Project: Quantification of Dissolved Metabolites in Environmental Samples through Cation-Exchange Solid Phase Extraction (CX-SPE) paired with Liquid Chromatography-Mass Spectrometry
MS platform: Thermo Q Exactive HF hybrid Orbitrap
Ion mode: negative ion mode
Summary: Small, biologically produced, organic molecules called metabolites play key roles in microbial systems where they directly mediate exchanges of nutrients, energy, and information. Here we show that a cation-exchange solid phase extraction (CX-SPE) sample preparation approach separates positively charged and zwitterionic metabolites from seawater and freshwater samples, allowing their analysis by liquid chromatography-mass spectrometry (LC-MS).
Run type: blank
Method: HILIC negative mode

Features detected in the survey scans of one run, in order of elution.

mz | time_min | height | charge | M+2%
61.004 | 15.49 | 5.5e4 | - | -
125.899 | 15.51 | 6.4e4 | - | -
61.027 | 15.51 | 5.9e4 | - | -
189.040 | 15.56 | 1.0e5 | - | -
114.935 | 15.56 | 7.6e4 | - | -
194.940 | 15.56 | 5.0e4 | - | -
133.040 | 15.58 | 1.4e5 | - | -
135.019 | 15.58 | 4.4e4 | - | -
93.045 | 15.58 | 4.0e4 | - | -
137.071 | 15.59 | 4.9e4 | - | -
227.099 | 15.63 | 5.0e4 | - | -
348.870 | 15.63 | 4.0e4 | - | -
139.937 | 15.63 | 3.6e4 | - | -
61.115 | 15.66 | 1.2e5 | - | -
114.935 | 15.66 | 7.6e4 | - | -
137.940 | 15.69 | 2.0e5 | 1 | -
146.965 | 15.69 | 4.3e4 | - | -
212.132 | 15.71 | 7.3e4 | - | -
61.004 | 15.71 | 4.7e4 | - | -
114.935 | 15.74 | 7.6e4 | - | -
226.073 | 15.74 | 4.2e4 | - | -
220.084 | 15.74 | 3.9e4 | - | -
121.059 | 15.74 | 3.7e4 | - | -
61.017 | 15.76 | 1.5e5 | - | -
175.024 | 15.76 | 1.5e5 | - | -
234.872 | 15.76 | 9.8e4 | - | -
242.873 | 15.76 | 5.9e4 | - | -
237.871 | 15.77 | 1.0e5 | - | -
212.015 | 15.77 | 5.1e4 | - | -
162.893 | 15.79 | 1.7e5 | - | -
240.871 | 15.79 | 1.5e5 | - | -
159.893 | 15.79 | 1.0e5 | - | -
236.870 | 15.79 | 7.1e4 | - | -
239.871 | 15.79 | 6.1e4 | - | -
235.122 | 15.79 | 4.0e4 | - | -
197.083 | 15.79 | 3.9e4 | - | -
160.892 | 15.81 | 1.2e5 | - | -
156.894 | 15.81 | 1.1e5 | - | -
238.870 | 15.81 | 1.0e5 | - | -
114.935 | 15.81 | 7.5e4 | - | -
161.893 | 15.81 | 6.4e4 | - | -
132.039 | 15.81 | 3.7e4 | - | -
217.073 | 15.81 | 3.6e4 | - | -
164.895 | 15.82 | 7.2e4 | - | -
158.892 | 15.82 | 5.9e4 | - | -
222.915 | 15.82 | 3.7e4 | - | -
117.020 | 15.87 | 5.4e4 | - | -
96.976 | 15.89 | 3.0e5 | - | -
227.094 | 15.89 | 5.1e4 | - | -
339.200 | 15.89 | 4.8e4 | - | -
97.958 | 15.90 | 3.8e4 | - | -
61.017 | 15.92 | 1.4e5 | - | -
96.987 | 15.94 | 4.0e4 | - | -
116.982 | 15.97 | 4.9e4 | - | -
107.024 | 15.99 | 2.8e5 | - | -
114.019 | 15.99 | 1.2e5 | - | -
94.004 | 15.99 | 9.3e4 | - | -
104.024 | 15.99 | 7.1e4 | - | -
116.034 | 15.99 | 4.9e4 | - | -
227.099 | 15.99 | 4.3e4 | - | -
153.030 | 15.99 | 4.1e4 | - | -
235.954 | 15.99 | 3.6e4 | - | -
100.039 | 16.00 | 1.4e5 | - | -
246.100 | 16.00 | 5.3e4 | - | -
190.062 | 16.00 | 4.2e4 | - | -
181.073 | 16.00 | 4.0e4 | - | -
144.019 | 16.00 | 4.0e4 | - | -
141.030 | 16.00 | 3.7e4 | - | -
96.019 | 16.00 | 3.6e4 | - | -
227.104 | 16.02 | 4.2e4 | - | -
61.027 | 16.03 | 6.6e4 | - | -
246.898 | 16.03 | 4.1e4 | - | -
90.009 | 16.05 | 2.3e5 | - | -
224.094 | 16.05 | 4.6e4 | - | -
206.068 | 16.05 | 3.6e4 | - | -
108.019 | 16.07 | 2.2e5 | - | -
169.833 | 16.07 | 4.9e4 | - | -
131.043 | 16.08 | 3.6e4 | - | -
61.002 | 16.13 | 1.3e5 | - | -
124.001 | 16.13 | 4.6e4 | - | -
155.045 | 16.15 | 4.7e4 | - | -
196.903 | 16.15 | 4.7e4 | - | -
240.089 | 16.15 | 4.3e4 | - | -
99.008 | 16.15 | 3.6e4 | - | -
192.911 | 16.17 | 7.2e4 | - | -
61.017 | 16.18 | 1.8e5 | - | -
114.933 | 16.20 | 1.2e5 | - | -
99.925 | 16.20 | 1.2e5 | - | -
235.122 | 16.20 | 3.6e4 | - | -
118.926 | 16.21 | 7.1e4 | - | -
61.017 | 16.21 | 5.9e4 | - | -
192.077 | 16.21 | 4.1e4 | - | -
117.928 | 16.23 | 2.7e5 | - | -
195.906 | 16.23 | 2.0e5 | - | -
227.098 | 16.23 | 4.6e4 | - | -
117.018 | 16.25 | 2.1e5 | - | -
272.884 | 16.25 | 1.7e5 | - | -
136.891 | 16.25 | 8.6e4 | - | -
135.894 | 16.25 | 5.7e4 | - | -
143.915 | 16.25 | 5.5e4 | - | -
